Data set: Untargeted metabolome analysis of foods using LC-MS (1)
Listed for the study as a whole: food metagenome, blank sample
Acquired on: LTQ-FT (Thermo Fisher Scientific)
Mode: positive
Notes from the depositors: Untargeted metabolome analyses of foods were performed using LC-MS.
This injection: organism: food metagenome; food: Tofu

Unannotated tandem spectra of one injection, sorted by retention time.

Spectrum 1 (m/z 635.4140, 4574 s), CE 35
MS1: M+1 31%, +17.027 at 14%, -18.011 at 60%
618.336 100, 584.457 38, 619.449 27, 466.414 25, 441.395 21,
600.441 20, 337.142 20, 541.092 18, 213.269 17, 288.889 15,
576.692 14, 504.388 13, 532.738 12, 421.234 12

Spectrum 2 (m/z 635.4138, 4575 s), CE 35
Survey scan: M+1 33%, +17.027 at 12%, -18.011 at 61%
616.960 100, 618.130 100, 599.491 89, 494.301 47, 580.952 33,
610.065 32, 551.689 27, 393.405 23, 449.133 20, 464.319 16,
505.212 15, 592.956 12, 219.967 9, 575.891 9

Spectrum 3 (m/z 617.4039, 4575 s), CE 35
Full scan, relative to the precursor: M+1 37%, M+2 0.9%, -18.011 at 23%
599.369 100, 585.420 34, 493.498 22, 556.617 19, 581.288 17,
441.489 14, 520.995 13, 421.383 12, 492.386 12, 349.026 10,
537.853 9, 598.662 8, 423.498 8, 545.417 7

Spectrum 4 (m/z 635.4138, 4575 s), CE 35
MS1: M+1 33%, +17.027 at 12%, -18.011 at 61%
618.246 100, 467.892 26, 529.885 22, 405.218 22, 619.415 21,
602.246 9, 583.643 9, 600.438 9, 599.829 8, 337.257 7,
523.540 6, 490.347 6, 480.573 6, 438.272 5

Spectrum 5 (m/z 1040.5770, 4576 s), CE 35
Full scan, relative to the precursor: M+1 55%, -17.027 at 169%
695.599 100, 904.394 43, 920.808 28, 669.826 28, 1004.971 19,
1000.843 17, 659.392 15, 573.515 15, 839.148 15, 583.043 14

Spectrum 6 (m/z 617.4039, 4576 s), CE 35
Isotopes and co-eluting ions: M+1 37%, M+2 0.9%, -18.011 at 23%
600.264 100, 557.431 33, 601.061 23, 480.963 14, 586.419 12,
332.755 11, 535.484 8, 406.364 7, 583.047 6, 493.403 6,
351.225 5

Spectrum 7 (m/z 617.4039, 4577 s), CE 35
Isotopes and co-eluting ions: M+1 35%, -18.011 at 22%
599.485 100, 585.243 37, 581.468 32, 598.851 29, 423.510 18,
493.503 13, 441.389 13, 492.360 11, 549.265 10, 567.963 9,
590.516 8, 518.539 7, 573.282 7, 373.135 7

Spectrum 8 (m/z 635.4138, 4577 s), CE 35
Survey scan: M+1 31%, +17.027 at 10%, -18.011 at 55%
618.244 100, 600.445 52, 495.367 35, 578.767 27, 590.685 26,
381.173 25, 248.923 25, 575.002 25, 618.846 18, 430.908 17,
386.181 13, 542.753 12, 554.909 9, 458.728 9

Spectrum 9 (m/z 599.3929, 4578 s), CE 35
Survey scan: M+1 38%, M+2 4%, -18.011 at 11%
581.479 100, 423.367 67, 405.458 44, 441.385 26, 379.329 20,
555.577 9, 383.369 8, 461.323 8, 225.195 8, 381.329 8,
540.661 7, 463.065 7, 449.923 7, 403.685 5

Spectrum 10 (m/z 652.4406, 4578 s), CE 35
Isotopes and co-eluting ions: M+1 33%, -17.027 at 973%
617.129 100, 635.057 44, 599.196 32, 634.330 11, 441.440 9,
630.970 9, 599.806 8, 466.479 7, 582.039 6, 517.322 5

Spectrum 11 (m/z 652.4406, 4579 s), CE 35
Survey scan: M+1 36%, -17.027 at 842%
617.200 100, 599.383 53, 635.008 39, 616.356 32, 441.056 17,
581.547 14, 625.153 10, 318.089 7, 590.549 5, 475.911 5,
423.478 5, 228.973 4

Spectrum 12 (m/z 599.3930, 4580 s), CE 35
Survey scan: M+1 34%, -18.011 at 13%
581.366 100, 423.353 64, 441.364 33, 405.336 20, 351.181 10,
421.230 7, 365.385 6, 247.104 6, 379.093 5, 553.429 4

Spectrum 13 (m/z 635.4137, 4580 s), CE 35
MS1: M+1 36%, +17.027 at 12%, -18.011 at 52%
619.554 100, 601.099 67, 353.115 60, 450.221 36, 288.110 32,
618.849 32, 522.714 27, 465.537 25, 563.310 22, 308.345 20,
361.327 20, 591.303 17, 620.440 16, 621.121 15

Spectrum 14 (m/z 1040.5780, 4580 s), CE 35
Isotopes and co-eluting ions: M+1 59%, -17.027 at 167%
859.569 100, 846.412 57

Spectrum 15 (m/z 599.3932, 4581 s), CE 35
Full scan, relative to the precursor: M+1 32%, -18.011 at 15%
581.423 100, 423.330 60, 441.326 42, 405.372 25, 563.353 18,
379.257 10, 381.434 8, 556.798 8, 572.059 7, 439.316 7,
365.215 6, 247.233 6, 299.156 6, 435.167 5

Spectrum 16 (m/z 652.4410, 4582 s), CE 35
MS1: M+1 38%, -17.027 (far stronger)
617.065 100, 599.245 87, 635.101 51, 423.326 32, 634.030 25,
394.305 9, 350.192 9, 272.833 7, 581.494 6, 441.656 6,
376.386 5, 498.669 4

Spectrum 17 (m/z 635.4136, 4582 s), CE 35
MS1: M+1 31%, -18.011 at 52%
605.653 100, 620.554 64, 619.307 62, 435.380 56, 581.243 48,
539.529 27, 306.073 23, 583.558 14, 593.379 14, 500.521 12,
602.684 12, 595.538 10, 577.351 10

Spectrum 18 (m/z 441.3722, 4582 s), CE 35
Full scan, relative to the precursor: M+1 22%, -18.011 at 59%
423.436 100, 405.366 10, 189.118 5, 247.214 5, 273.282 5,
411.395 5, 261.277 5, 383.299 4

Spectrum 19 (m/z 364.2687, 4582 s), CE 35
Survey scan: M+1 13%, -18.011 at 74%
346.317 100, 347.254 38, 199.230 20, 203.211 17, 181.054 15,
200.988 15, 108.913 14, 254.118 14, 147.090 13, 123.057 13,
305.846 13, 121.024 12, 259.229 12, 124.967 11

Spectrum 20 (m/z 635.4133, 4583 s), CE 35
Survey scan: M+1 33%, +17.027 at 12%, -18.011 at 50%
619.374 100, 601.397 66, 494.844 32, 532.113 32, 329.333 30,
458.465 27, 484.856 24, 480.302 24, 593.412 23, 592.615 22,
407.042 21, 355.177 19, 521.570 18, 581.352 16

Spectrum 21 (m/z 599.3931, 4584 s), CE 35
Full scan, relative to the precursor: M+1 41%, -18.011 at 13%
581.397 100, 582.480 67, 423.424 59, 441.269 54, 424.386 42,
405.391 31, 442.435 21, 406.320 21, 563.496 15, 422.694 11,
243.208 10, 273.306 9, 351.161 9, 421.445 7

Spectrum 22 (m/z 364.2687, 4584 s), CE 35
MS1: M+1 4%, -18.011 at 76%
346.002 100, 346.710 46, 354.706 23, 167.056 22, 223.122 20,
328.809 18, 193.174 16, 237.057 15, 112.871 11, 322.704 11,
203.196 11, 297.150 10, 155.824 9, 169.145 8

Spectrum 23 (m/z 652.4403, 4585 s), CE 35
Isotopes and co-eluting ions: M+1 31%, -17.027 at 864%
635.985 100, 618.171 72, 617.181 49, 600.322 38, 594.027 10,
621.367 8, 374.119 8, 255.927 8, 634.949 6, 407.102 6,
393.393 5, 231.188 5, 575.649 5, 252.923 4

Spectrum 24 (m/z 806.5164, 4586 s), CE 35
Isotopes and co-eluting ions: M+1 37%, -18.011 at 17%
788.237 100, 789.042 60, 670.106 21, 652.405 14, 752.721 10,
779.669 10, 570.052 9, 734.638 9, 537.525 8, 708.530 7,
770.376 7, 630.376 6, 648.406 5, 505.894 5

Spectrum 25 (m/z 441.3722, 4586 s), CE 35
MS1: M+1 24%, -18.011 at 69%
423.385 100, 405.294 14, 411.415 10, 247.052 8, 315.330 5,
429.935 5, 216.904 5, 397.077 5, 406.153 4, 219.159 4,
275.208 4

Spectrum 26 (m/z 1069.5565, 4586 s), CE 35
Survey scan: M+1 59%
856.977 100, 519.427 62, 875.586 59, 648.195 40, 1032.713 28

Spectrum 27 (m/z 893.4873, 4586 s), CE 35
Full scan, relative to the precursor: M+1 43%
793.516 100, 731.633 83, 875.742 75, 758.657 39

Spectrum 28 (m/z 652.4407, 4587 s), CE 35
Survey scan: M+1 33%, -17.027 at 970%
618.103 100, 600.068 60, 636.411 41, 635.747 37, 323.294 33,
563.779 26, 471.574 22, 239.265 16, 631.341 12, 433.048 12,
594.005 11, 392.232 11, 205.181 10, 568.919 8

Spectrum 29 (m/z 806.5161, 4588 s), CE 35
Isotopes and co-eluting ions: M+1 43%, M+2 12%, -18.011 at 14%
788.335 100, 770.533 32, 630.360 31, 695.966 28, 760.556 16,
628.402 14, 693.166 12, 483.186 12, 792.460 10, 267.128 5

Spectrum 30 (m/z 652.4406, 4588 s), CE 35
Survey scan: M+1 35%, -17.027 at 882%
618.134 100, 600.368 62, 636.243 47, 635.340 38, 617.102 22,
487.492 16, 459.787 15, 599.537 11, 515.336 11, 270.838 10,
553.695 9, 441.807 8, 523.434 7, 384.156 7

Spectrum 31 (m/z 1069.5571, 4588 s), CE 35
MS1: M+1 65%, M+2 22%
872.357 100, 929.788 81, 950.303 50, 683.456 47, 990.421 41,
570.212 32, 1013.010 26

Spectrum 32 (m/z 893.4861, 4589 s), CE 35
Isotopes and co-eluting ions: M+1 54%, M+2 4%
787.666 100, 381.374 74, 393.277 49, 874.798 39, 857.203 33,
807.499 31, 819.392 27, 753.277 22, 847.597 21, 796.784 20,
849.281 20, 876.310 17, 583.034 14, 583.692 13

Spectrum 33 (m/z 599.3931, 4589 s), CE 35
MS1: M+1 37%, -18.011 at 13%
582.501 100, 581.410 96, 423.390 73, 424.359 60, 406.392 48,
442.402 38, 441.535 29, 405.300 19, 422.407 14, 272.263 13,
363.422 11, 583.514 11, 352.334 10, 383.236 9

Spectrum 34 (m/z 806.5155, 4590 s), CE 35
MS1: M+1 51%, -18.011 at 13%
788.386 100, 770.127 39, 456.961 29, 315.348 21, 787.213 17,
690.833 12, 673.502 12, 645.309 8, 630.420 7, 416.658 7,
629.291 6, 595.022 5, 746.353 4

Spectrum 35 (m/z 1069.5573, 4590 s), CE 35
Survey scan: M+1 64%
500.840 100, 933.068 97, 1059.334 92, 832.473 53, 687.595 52,
1050.874 35, 315.163 33, 942.632 31

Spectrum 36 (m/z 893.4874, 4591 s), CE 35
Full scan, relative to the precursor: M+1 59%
875.406 100, 537.152 47, 820.841 42, 749.276 41, 641.549 29,
617.488 28, 805.826 26, 704.442 26, 506.808 19, 815.466 18,
693.206 16, 852.410 10, 756.574 8, 874.462 7

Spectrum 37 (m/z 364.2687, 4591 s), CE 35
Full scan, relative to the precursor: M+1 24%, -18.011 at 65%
346.008 100, 346.782 49, 315.307 23, 138.892 17, 287.281 17,
345.368 16, 340.919 15, 108.904 13, 318.357 12, 132.996 12,
237.281 11, 355.371 11, 185.038 11, 327.839 10

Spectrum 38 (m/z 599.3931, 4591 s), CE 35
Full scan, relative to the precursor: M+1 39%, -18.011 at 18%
582.390 100, 581.495 65, 424.464 47, 423.432 27, 405.435 26,
422.519 16, 441.519 14, 379.212 13, 442.480 12, 406.343 12,
380.221 11, 366.434 9, 247.243 7, 583.271 7

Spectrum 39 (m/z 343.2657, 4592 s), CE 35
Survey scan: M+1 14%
325.276 100

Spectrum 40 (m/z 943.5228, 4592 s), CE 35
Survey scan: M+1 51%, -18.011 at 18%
899.675 100, 673.506 86, 920.507 81, 925.577 70, 886.100 68,
438.122 31

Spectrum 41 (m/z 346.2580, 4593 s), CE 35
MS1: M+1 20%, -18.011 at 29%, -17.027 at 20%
328.240 100, 293.302 49, 310.329 48, 275.166 39, 235.146 38,
329.182 36, 297.052 20, 315.073 18, 150.966 13, 183.133 12,
211.041 11, 326.308 11, 249.161 10, 149.185 9

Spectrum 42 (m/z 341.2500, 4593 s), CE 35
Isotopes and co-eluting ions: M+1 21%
323.278 100, 294.855 7

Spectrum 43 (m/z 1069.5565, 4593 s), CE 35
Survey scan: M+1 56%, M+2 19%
899.839 100, 912.516 51, 768.351 51, 1024.017 36, 953.783 25

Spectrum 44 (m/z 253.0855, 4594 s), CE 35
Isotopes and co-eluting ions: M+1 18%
150.988 100, 235.225 60, 238.150 43, 217.241 30, 152.172 23,
225.012 17, 123.057 8, 129.109 8, 207.231 8, 169.127 7,
197.077 7, 185.229 6, 209.106 6, 108.930 5

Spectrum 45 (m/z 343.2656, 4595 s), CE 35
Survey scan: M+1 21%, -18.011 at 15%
325.279 100

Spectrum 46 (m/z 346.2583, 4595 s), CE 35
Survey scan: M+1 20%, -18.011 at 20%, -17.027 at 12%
328.189 100, 329.076 32, 296.957 20, 311.030 20, 235.251 19,
310.225 15, 264.863 14, 197.081 13, 267.247 13, 149.040 10,
336.993 10, 193.099 9, 180.944 8, 152.859 7

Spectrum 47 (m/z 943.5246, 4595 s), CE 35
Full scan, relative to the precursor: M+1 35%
897.577 100, 687.171 77, 797.365 45, 605.456 39, 617.021 34,
667.513 32, 748.997 30, 569.333 18

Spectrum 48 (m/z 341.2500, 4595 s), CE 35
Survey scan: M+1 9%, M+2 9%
323.329 100

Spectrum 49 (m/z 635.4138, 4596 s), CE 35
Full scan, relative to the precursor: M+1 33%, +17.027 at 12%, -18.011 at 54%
599.475 100, 616.921 87, 598.871 67, 576.138 36, 531.397 23,
316.792 22, 617.674 19, 187.196 19, 537.505 15, 618.362 14,
491.972 14, 600.435 14, 556.328 14, 536.628 14

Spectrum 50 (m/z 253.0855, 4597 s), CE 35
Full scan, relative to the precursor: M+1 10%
235.134 100, 151.040 94, 238.135 28, 225.171 25, 129.033 20,
217.227 18, 238.980 10, 197.177 9, 167.125 8, 182.860 8,
171.099 8, 168.939 8, 195.023 7, 211.131 6

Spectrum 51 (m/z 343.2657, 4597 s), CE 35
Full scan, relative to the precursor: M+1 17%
325.240 100

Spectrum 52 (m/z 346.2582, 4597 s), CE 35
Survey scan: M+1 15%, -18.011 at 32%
328.221 100, 293.237 96, 310.871 76, 329.135 74, 315.183 44,
297.169 23, 147.165 22, 255.105 21, 191.139 19, 239.099 18,
253.084 18, 213.036 17, 199.107 16, 327.355 16

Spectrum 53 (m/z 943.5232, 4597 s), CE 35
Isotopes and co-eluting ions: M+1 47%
870.940 100, 651.531 41, 827.867 37, 917.483 33, 599.547 30,
823.194 25, 586.596 20, 361.090 20, 486.712 18, 779.269 11

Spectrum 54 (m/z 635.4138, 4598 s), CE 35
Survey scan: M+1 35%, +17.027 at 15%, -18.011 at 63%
617.322 100, 577.068 20, 489.480 19, 505.334 18, 599.901 17,
441.278 13, 367.008 12, 581.675 10, 425.294 9, 605.650 8,
517.529 7, 313.154 7, 618.173 6, 463.337 5

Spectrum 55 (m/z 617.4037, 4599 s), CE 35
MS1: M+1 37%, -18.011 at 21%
599.245 100, 423.385 30, 581.525 17, 598.279 17, 491.592 11,
492.531 11, 582.436 10, 255.261 10, 510.754 9, 550.121 9,
531.512 8, 301.271 7, 536.634 7, 585.830 7

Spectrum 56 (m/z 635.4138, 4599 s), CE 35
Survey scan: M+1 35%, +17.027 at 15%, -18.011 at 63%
617.690 100, 574.201 59, 525.408 43, 600.946 42, 519.574 41,
318.081 28, 619.150 22

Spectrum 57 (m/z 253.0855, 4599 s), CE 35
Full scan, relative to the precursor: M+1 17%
151.025 100, 235.195 72, 238.141 36, 217.212 29, 151.961 10,
175.225 7, 142.034 6, 193.040 5, 240.779 5, 179.192 5,
167.139 5

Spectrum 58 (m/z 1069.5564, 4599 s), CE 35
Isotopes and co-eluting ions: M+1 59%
848.785 100, 801.601 52, 1052.038 29, 905.792 29, 338.825 19,
873.114 19, 844.489 18, 975.356 14, 806.898 13

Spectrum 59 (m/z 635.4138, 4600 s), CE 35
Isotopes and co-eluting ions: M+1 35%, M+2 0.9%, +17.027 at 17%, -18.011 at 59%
617.146 100, 441.518 25, 599.148 19, 509.447 15, 402.456 15,
604.850 11, 479.408 11, 519.338 10, 227.051 8, 560.111 8,
589.028 5, 577.523 5

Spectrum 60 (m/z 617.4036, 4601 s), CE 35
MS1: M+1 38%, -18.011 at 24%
599.318 100, 585.225 32, 492.277 24, 610.932 22, 441.471 17,
518.932 14, 558.434 12, 493.382 10, 331.172 8, 342.277 8,
240.236 7, 542.624 7, 423.235 6, 406.282 6

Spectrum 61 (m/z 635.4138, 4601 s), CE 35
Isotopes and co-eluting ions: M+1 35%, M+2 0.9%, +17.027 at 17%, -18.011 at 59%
618.202 100, 600.535 54, 567.032 53, 401.969 26, 601.472 26,
594.888 19, 483.137 18, 313.243 16, 293.324 16, 599.541 14,
583.133 14, 288.782 11, 608.541 11, 379.297 10

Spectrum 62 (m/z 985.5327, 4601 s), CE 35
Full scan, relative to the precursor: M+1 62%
949.844 100, 808.672 66, 966.776 58, 422.830 46

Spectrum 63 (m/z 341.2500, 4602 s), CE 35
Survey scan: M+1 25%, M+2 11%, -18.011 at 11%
323.331 100

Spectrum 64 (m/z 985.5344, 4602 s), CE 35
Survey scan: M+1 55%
955.288 100, 967.447 71, 929.629 67, 948.711 65, 953.706 65,
921.843 58, 808.473 40, 837.535 38, 966.425 27, 959.206 19

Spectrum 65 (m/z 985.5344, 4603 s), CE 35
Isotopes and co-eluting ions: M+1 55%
968.660 100, 958.537 39, 839.322 31, 711.877 27, 443.434 24,
910.567 22, 763.205 19, 772.712 19, 962.861 18, 617.099 17,
424.503 16, 738.727 12, 279.740 12

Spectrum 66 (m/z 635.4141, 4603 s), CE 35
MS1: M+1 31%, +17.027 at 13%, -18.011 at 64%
618.489 100, 600.551 87, 581.157 48, 495.199 48, 543.534 41,
358.216 31, 462.406 28, 556.660 27, 458.487 26, 478.201 26,
592.349 26, 425.381 26, 306.905 24, 580.358 21

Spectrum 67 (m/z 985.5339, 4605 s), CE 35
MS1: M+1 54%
839.160 100, 855.666 97, 943.241 94, 808.551 90, 592.943 73,
868.907 68, 856.676 67, 709.404 53, 958.175 41, 737.533 33,
848.433 24

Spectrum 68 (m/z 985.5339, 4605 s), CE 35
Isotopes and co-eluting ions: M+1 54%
417.959 100, 483.877 87

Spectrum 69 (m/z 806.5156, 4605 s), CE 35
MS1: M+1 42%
789.643 100, 678.643 32, 441.019 30, 477.473 27, 653.703 24,
788.713 22, 709.661 18, 747.793 18, 716.646 17, 497.399 16,
729.524 14, 326.943 14, 728.849 14, 771.750 13

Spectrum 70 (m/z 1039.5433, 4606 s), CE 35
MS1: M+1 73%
849.399 100, 1003.145 75, 797.033 73, 993.562 48, 1021.895 40,
810.119 31, 731.782 25, 893.278 22

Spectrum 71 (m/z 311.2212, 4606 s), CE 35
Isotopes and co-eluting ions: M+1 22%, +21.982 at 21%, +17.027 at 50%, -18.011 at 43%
293.165 100, 275.266 19, 253.205 9, 211.109 5

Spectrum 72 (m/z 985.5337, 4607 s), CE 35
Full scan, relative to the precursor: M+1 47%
810.422 100, 925.809 88, 968.014 80, 581.697 69, 900.321 67,
921.913 64, 305.214 58, 908.115 50, 832.481 47

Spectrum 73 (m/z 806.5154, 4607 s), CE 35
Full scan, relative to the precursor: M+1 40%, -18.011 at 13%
789.318 100, 523.073 57, 688.533 56, 490.425 46, 718.781 38,
790.081 34, 790.995 34, 753.490 31, 728.637 29, 735.214 28,
669.546 17, 761.520 17, 569.628 13, 621.359 12

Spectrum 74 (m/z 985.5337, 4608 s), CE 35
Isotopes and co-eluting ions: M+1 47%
817.260 100, 950.822 50, 841.318 34

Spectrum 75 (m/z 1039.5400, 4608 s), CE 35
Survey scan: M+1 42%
900.031 100

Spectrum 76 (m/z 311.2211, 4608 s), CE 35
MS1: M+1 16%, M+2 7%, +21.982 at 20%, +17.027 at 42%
293.140 100, 275.203 17, 253.090 10

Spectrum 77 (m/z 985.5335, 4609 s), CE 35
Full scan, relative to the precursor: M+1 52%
825.601 100, 969.644 76, 950.884 69, 885.212 48, 905.305 37,
949.212 36, 883.723 34, 512.936 25, 462.250 24, 657.623 17,
597.331 15, 841.656 12

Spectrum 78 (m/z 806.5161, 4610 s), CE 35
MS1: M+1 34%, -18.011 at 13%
789.196 100, 789.937 70, 594.384 44, 753.459 43, 689.601 31,
630.472 28, 771.718 26, 673.132 24, 715.392 23, 394.281 23,
558.233 22, 728.636 21, 688.487 21, 555.062 19

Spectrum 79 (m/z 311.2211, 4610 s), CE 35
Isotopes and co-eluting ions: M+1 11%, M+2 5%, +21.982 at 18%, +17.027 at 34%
293.244 100, 275.150 16, 253.044 13, 197.176 5

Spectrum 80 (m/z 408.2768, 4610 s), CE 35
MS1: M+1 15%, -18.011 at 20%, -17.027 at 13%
390.310 100, 341.247 23, 337.341 12, 391.271 11, 305.345 11,
372.865 11, 213.114 10, 323.366 10, 361.893 9, 209.083 5,
227.008 5, 283.224 4, 231.246 4, 355.091 4

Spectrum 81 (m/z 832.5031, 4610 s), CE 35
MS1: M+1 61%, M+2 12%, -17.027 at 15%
815.293 100, 711.361 8, 444.727 7, 529.252 6, 269.242 6,
309.015 6, 400.929 5, 788.640 5, 577.563 4

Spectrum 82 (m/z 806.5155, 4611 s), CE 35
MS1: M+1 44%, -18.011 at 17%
788.186 100, 612.569 31, 648.627 20, 769.744 17, 770.358 17,
377.106 15, 728.544 12, 752.132 8, 672.586 6, 719.450 5

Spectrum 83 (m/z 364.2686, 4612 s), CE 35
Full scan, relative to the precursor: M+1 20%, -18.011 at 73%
346.023 100, 347.036 52, 122.880 20, 234.094 16, 336.327 15,
224.852 15, 312.804 13, 304.377 13, 327.044 12, 127.133 12,
124.836 12, 161.144 11, 183.110 11, 309.822 10

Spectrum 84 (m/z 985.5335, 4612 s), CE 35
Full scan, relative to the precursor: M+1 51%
928.639 100, 949.325 49, 423.497 42, 597.725 33, 951.420 32,
872.883 17, 853.260 10, 924.182 9

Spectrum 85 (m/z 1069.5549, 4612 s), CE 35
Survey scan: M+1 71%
832.849 100, 990.357 82, 1025.300 75, 955.878 45, 923.361 20

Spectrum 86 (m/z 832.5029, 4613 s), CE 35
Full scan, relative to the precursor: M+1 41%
815.347 100, 771.248 7, 711.277 6, 279.112 5

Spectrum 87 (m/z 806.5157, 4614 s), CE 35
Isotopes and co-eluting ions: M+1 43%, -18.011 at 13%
716.389 100, 670.575 100, 728.797 77, 788.141 60, 770.219 53,
616.258 36, 709.589 23, 714.190 21

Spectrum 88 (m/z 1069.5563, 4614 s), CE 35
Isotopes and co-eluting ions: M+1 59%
932.652 100, 868.576 86, 595.511 48, 844.496 37, 865.552 32,
354.985 26

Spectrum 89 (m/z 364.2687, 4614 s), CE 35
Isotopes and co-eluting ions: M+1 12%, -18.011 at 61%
345.929 100, 346.832 25, 329.091 22, 355.191 21, 315.264 18,
318.107 15, 333.144 13, 277.105 12, 320.846 12, 154.934 12,
177.042 11, 337.193 11, 153.082 11, 151.168 9

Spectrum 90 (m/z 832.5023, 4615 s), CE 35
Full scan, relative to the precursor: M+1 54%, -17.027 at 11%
815.240 100, 727.504 5, 489.451 5, 445.021 4

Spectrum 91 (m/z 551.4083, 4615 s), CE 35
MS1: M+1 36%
407.370 100, 532.947 13, 321.803 8, 341.073 7, 451.068 6,
542.419 6, 533.632 6, 376.700 5, 491.129 4, 435.405 4,
547.197 4
